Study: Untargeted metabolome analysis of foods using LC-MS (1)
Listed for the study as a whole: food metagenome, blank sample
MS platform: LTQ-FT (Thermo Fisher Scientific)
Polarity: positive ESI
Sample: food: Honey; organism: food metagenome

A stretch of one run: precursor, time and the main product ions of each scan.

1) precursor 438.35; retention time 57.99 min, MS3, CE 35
146.863	10
204.045	88
274.060	26
275.473	7
292.176	100
367.385	6
420.408	17
421.394	51

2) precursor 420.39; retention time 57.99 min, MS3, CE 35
130.172	4
146.969	8
148.204	12
160.588	29
203.199	100
204.066	88
205.255	17
217.205	100
218.186	33
219.096	8
274.173	35
275.169	78
276.403	27

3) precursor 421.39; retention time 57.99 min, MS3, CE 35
146.178	6
203.421	68
204.130	100
205.160	82
217.209	54
218.319	79
219.301	6
272.158	6
274.273	31
275.197	48
276.320	56

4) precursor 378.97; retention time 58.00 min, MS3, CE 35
257.141	20
275.184	68
293.068	5
316.781	7
319.071	100
335.157	77
336.751	51
361.273	11

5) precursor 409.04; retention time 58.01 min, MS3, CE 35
273.220	14
379.115	100

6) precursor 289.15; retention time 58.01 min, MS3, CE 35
188.894	11
205.118	26
214.970	27
223.187	64
235.212	11
243.187	37
247.176	33
260.796	100
261.516	55
262.141	10
271.081	89
271.772	9

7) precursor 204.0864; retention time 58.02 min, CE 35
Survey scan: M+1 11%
95.952	16
113.999	60
125.952	24
126.939	3
137.908	37
143.945	16
149.895	10
155.946	19
167.986	100
185.958	35

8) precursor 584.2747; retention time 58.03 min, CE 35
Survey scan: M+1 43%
420.345	100
438.390	45

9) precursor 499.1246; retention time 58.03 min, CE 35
379.004	100
391.038	15
409.061	92
439.067	14
480.386	4
481.243	12

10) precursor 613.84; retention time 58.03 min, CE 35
275.161	5
319.297	7
379.200	5
386.998	5
391.145	5
395.171	12
420.445	48
421.349	5
423.263	5
438.423	29
449.227	4
450.357	100
459.465	4
465.517	5
468.328	14
472.175	7
481.331	4
493.785	3
523.152	7
551.026	4
552.258	8
566.553	4
569.309	5
577.119	6
582.452	7
595.182	7
595.880	5
596.623	4
599.212	9
605.090	11

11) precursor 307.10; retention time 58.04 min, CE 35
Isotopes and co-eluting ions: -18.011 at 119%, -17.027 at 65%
127.025	3
144.993	41
181.012	4
190.077	3
207.003	4
213.144	5
217.060	8
223.234	4
229.047	8
241.235	8
246.948	5
253.099	8
255.291	4
261.135	15
263.181	7
264.725	5
271.011	28
271.763	3
278.886	13
289.139	100
297.970	11

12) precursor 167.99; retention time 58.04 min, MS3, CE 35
109.983	67
121.988	7
126.013	62
127.085	12
138.016	36
139.996	8
149.949	100

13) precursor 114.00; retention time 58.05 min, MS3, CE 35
95.890	100

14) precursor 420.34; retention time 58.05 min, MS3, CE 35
147.067	31
155.310	8
203.099	87
204.097	56
217.186	100
218.115	32
274.272	22
275.231	57
350.146	6

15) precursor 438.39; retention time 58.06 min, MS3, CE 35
204.142	100
218.143	10
274.359	6
292.322	79
318.109	5
420.406	16
421.480	9

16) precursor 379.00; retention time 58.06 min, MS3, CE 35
257.016	33
274.999	19
292.179	5
293.358	14
316.926	15
319.041	100
320.981	3
335.037	53
336.750	7
351.202	8

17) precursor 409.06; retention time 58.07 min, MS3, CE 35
312.388	7
321.055	16
335.220	5
378.923	100
391.337	9

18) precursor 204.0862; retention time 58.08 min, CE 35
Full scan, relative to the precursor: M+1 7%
95.895	20
113.922	78
126.020	26
127.063	3
138.008	38
144.048	16
144.984	3
149.917	7
156.005	17
168.003	100
186.089	47

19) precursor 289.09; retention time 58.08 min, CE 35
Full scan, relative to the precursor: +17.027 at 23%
111.008	4
126.964	71
145.007	10
162.857	12
165.051	11
181.216	3
183.205	5
190.873	4
200.112	33
223.254	8
227.056	7
229.227	13
235.021	13
245.182	6
253.232	26
256.801	7
259.094	7
261.110	4
271.075	100
280.291	16

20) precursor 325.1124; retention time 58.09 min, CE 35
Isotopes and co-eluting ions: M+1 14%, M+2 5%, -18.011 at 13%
142.157	3
145.037	4
145.834	5
162.805	7
164.083	4
213.092	16
217.970	4
232.973	4
236.265	17
249.284	5
260.096	8
263.987	3
268.137	19
269.152	100
270.261	15
272.066	5
285.168	8
289.836	67
291.214	3
308.269	38
309.130	6

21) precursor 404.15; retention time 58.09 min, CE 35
169.964	6
199.901	3
257.125	3
273.110	83
314.296	11
320.231	4
323.159	9
337.357	6
341.001	3
355.199	10
358.273	13
359.182	5
360.203	100
361.731	3
369.120	12
386.176	47
387.098	6
395.745	6

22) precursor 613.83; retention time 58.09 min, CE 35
347.220	6
420.395	42
432.911	4
438.398	36
450.394	100
468.304	70
519.132	7
532.141	7
571.480	3
582.203	3
584.235	3
585.056	4
595.447	6
596.421	4

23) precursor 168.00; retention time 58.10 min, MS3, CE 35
80.658	6
98.121	4
108.037	4
109.977	100
122.154	11
125.964	69
127.025	19
137.999	44
150.016	68

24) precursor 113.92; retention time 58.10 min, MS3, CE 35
95.829	100

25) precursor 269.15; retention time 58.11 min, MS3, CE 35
185.227	3
212.153	48
213.224	100
253.254	7

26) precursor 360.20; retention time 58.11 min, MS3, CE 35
342.053	100

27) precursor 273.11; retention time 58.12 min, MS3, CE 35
131.704	100

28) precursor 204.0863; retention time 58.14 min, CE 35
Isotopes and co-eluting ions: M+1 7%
95.881	14
96.924	4
113.961	63
126.030	25
137.910	26
143.965	15
150.039	10
156.035	18
167.955	100
186.011	34

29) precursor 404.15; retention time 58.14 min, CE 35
169.985	10
200.060	5
255.179	6
257.125	12
273.100	99
273.930	8
295.063	4
326.996	7
330.036	5
341.084	8
344.413	6
355.168	15
360.326	100
361.415	4
369.180	14
372.958	6
386.320	57
387.174	16
395.014	4

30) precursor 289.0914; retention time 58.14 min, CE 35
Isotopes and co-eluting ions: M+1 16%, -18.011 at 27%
96.904	3
108.979	5
126.860	45
135.151	5
144.867	6
169.131	4
170.975	6
175.108	5
181.159	6
192.947	7
199.070	12
200.183	15
201.241	3
204.917	7
209.038	5
210.804	5
222.990	9
229.202	6
235.198	4
239.136	4
240.980	4
243.134	8
245.219	7
253.061	24
257.181	6
261.320	6
271.261	100
280.078	21

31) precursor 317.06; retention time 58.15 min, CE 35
299.160	4
302.094	100

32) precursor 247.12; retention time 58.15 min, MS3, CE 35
82.990	7
109.084	5
135.217	9
149.384	5
158.828	12
160.220	4
163.003	51
177.123	12
185.115	6
187.110	25
189.091	24
201.056	89
203.170	39
205.181	17
219.165	100
229.132	61

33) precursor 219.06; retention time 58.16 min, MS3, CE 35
121.024	10
130.924	8
133.020	11
134.999	53
157.076	11
158.999	37
161.014	5
163.098	19
173.154	100
175.359	6
177.174	36
189.140	28
191.251	47
201.201	24

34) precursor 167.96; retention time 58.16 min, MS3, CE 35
96.899	5
109.947	100
122.118	14
125.940	78
126.975	15
137.873	27
139.872	4
149.986	77

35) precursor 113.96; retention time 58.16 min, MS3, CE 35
95.974	100

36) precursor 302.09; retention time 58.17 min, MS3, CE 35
274.082	100
275.025	4

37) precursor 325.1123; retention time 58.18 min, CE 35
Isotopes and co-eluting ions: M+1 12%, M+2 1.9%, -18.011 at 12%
162.939	8
246.935	3
252.946	7
258.311	3
258.913	9
268.152	100
269.188	40
271.026	16
288.234	10
288.978	80
307.034	14

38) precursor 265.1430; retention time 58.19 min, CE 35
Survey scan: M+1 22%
187.079	3
201.164	5
203.183	11
205.090	14
219.087	34
221.142	3
229.042	12
247.011	100

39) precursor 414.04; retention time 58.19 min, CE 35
274.273	5
293.948	13
306.067	5
324.160	100
325.197	4
360.077	3
364.959	4
378.014	6
395.825	22

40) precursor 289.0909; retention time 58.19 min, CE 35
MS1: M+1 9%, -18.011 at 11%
127.044	52
157.061	6
169.196	5
171.138	3
190.983	3
195.058	6
196.911	7
199.135	19
223.213	8
229.245	4
234.858	3
241.176	13
243.053	4
253.071	23
261.249	5
267.117	5
271.024	100
272.218	4
280.016	15
